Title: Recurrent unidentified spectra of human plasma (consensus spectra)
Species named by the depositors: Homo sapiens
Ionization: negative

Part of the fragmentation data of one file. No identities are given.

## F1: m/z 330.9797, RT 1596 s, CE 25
m/z, intensité
330.979, 100
180.989, 4
118.992, 3
130.992, 2
262.121, 1

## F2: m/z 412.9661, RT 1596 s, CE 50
m/z, intensité
168.989, 100
118.993, 97
218.986, 26
355.118, 8
96.960, 5
329.102, 4
194.082, 3
205.159, 3
68.996, 3

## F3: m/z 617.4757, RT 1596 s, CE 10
m/z, intensité
617.475, 100
616.464, 2

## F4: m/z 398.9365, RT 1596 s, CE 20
m/z, intensité
398.936, 100
398.233, 6
399.220, 2
399.326, 2
398.336, 1
399.363, 1

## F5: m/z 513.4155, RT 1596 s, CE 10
m/z, intensité
513.415, 100
512.403, 6
513.274, 1

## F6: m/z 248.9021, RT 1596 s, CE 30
m/z, intensité
248.902, 100
211.936, 1
176.967, 1
190.018, 1

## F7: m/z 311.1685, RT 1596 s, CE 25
m/z, intensité
311.168, 100
293.212, 1
183.012, 1

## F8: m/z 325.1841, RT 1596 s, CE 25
m/z, intensité
325.184, 100
325.273, 2
324.973, 1

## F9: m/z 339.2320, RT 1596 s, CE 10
m/z, intensité
339.232, 100
339.199, 18

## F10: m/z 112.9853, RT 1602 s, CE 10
m/z, intensité
68.995, 100
112.985, 62

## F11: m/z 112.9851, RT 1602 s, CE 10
m/z, intensité
68.995, 100
112.985, 62

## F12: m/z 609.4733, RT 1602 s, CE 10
m/z, intensité
609.472, 100
608.459, 7

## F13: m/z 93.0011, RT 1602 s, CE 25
m/z, intensité
93.001, 100
74.991, 43
76.970, 6
59.967, 6
75.990, 3
76.987, 2
65.014, 1

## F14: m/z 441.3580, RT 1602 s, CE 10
m/z, intensité
441.358, 100
440.346, 9
441.393, 3
440.379, 1
441.241, 1

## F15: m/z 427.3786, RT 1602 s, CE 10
m/z, intensité
427.379, 100
427.180, 3
426.366, 2
426.967, 1

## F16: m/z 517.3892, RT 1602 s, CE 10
m/z, intensité
517.389, 100
516.376, 2

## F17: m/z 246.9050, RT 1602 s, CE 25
m/z, intensité
246.905, 100
130.992, 1

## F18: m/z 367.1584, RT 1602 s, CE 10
m/z, intensité
367.158, 100
200.955, 1

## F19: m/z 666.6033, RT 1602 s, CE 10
m/z, intensité
666.597, 100
620.596, 76
621.599, 14
619.583, 7
112.985, 3

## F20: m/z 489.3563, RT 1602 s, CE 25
m/z, intensité
489.356, 100
445.369, 4
168.044, 4
224.070, 1
446.372, 1
282.253, 1
281.249, 1
445.405, 1
471.348, 1

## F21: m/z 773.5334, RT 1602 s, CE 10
m/z, intensité
773.532, 100
281.248, 8
126.904, 1

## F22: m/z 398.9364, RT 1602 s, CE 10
m/z, intensité
398.936, 100
398.233, 7
399.220, 3
399.325, 2
399.363, 1
398.334, 1
399.183, 1

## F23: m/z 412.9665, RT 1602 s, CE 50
m/z, intensité
168.989, 100
118.992, 75
113.097, 25
297.243, 13
96.960, 13
279.233, 7
218.986, 6
355.120, 5
141.128, 4
125.097, 3
194.082, 3

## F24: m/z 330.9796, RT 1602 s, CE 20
m/z, intensité
330.979, 100
180.989, 2
118.992, 1

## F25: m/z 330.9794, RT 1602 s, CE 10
m/z, intensité
330.979, 100
331.265, 6
331.192, 4
331.300, 2
331.229, 2
331.156, 1
330.048, 1
330.254, 1
329.979, 1
330.176, 1

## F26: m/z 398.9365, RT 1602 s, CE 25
m/z, intensité
398.936, 100
398.233, 7
399.219, 3
399.325, 2
399.363, 1
398.335, 1
399.289, 1
399.184, 1

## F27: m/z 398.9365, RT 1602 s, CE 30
m/z, intensité
398.936, 100
79.957, 2
98.956, 1

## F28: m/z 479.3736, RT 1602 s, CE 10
m/z, intensité
479.373, 100
479.408, 2
478.294, 1
478.361, 1

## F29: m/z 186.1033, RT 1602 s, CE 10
m/z, intensité
186.103, 100
184.088, 3
184.043, 2
170.072, 2
168.028, 1
142.944, 1
156.056, 1

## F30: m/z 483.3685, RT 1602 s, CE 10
m/z, intensité
483.368, 100
200.954, 2

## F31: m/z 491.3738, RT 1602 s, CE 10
m/z, intensité
491.373, 100
490.361, 2

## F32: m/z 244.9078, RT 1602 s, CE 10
m/z, intensité
244.908, 100

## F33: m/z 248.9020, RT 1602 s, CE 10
m/z, intensité
248.902, 100
112.985, 1

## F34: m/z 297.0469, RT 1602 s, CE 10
m/z, intensité
297.047, 100
297.243, 13
297.152, 3

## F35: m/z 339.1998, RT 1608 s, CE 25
m/z, intensité
339.200, 100
295.264, 2
321.193, 1

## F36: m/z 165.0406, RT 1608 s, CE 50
m/z, intensité
93.001, 100
149.009, 64
74.991, 46
91.022, 14
59.967, 8
150.988, 7
79.957, 5
136.973, 4

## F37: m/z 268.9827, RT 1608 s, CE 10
m/z, intensité
268.983, 100
118.992, 2
246.981, 1

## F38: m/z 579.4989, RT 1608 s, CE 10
m/z, intensité
579.497, 100
578.486, 43
579.292, 10
579.437, 6

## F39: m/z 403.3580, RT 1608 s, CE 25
m/z, intensité
403.358, 100
402.346, 1

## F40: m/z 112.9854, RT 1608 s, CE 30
m/z, intensité
68.995, 100

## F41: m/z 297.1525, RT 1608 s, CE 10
m/z, intensité
297.152, 100
297.243, 20
296.231, 1

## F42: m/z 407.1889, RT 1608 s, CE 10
m/z, intensité
407.189, 100
112.985, 1

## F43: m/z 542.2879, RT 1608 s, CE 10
m/z, intensité
542.287, 100
303.233, 2

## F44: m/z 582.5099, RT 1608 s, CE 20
m/z, intensité
536.504, 100
285.124, 68
537.508, 31
250.975, 17
223.001, 6
416.961, 5
253.134, 3

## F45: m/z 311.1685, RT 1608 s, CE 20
m/z, intensité
311.168, 100
293.212, 1

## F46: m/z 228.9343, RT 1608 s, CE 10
m/z, intensité
228.934, 100
131.036, 20
92.927, 1
132.039, 1

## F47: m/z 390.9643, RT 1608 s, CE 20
m/z, intensité
230.986, 100
280.983, 72
390.964, 35
346.974, 20
255.233, 18
134.987, 15
263.129, 14
281.139, 9
84.991, 5
346.319, 5
281.986, 4
231.989, 4
347.332, 4
180.989, 3
196.984, 3

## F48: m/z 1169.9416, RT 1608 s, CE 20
m/z, intensité
467.374, 100
468.378, 12
687.544, 4

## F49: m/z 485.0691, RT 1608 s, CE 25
m/z, intensité
387.034, 100
309.006, 62
367.028, 61
230.978, 26
289.000, 23
327.017, 22
388.035, 20
307.010, 18
441.373, 17
202.952, 14
248.989, 12
368.029, 10
310.006, 10
228.982, 9
277.144, 7
423.362, 7
268.994, 5
240.999, 5
347.022, 5
385.039, 5
469.037, 5
255.233, 4
96.993, 4
160.974, 3
441.337, 3
231.978, 3
152.996, 3
449.031, 3

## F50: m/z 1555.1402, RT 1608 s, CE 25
m/z, intensité
687.544, 100
303.233, 37
688.547, 26
329.248, 18
255.232, 10
279.233, 10
281.249, 10
168.043, 7
792.554, 5
304.236, 4

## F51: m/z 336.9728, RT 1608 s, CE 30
m/z, intensité
336.972, 100
293.248, 4
270.981, 2
293.284, 1
96.960, 1
204.989, 1
126.904, 1
78.959, 1
100.905, 1
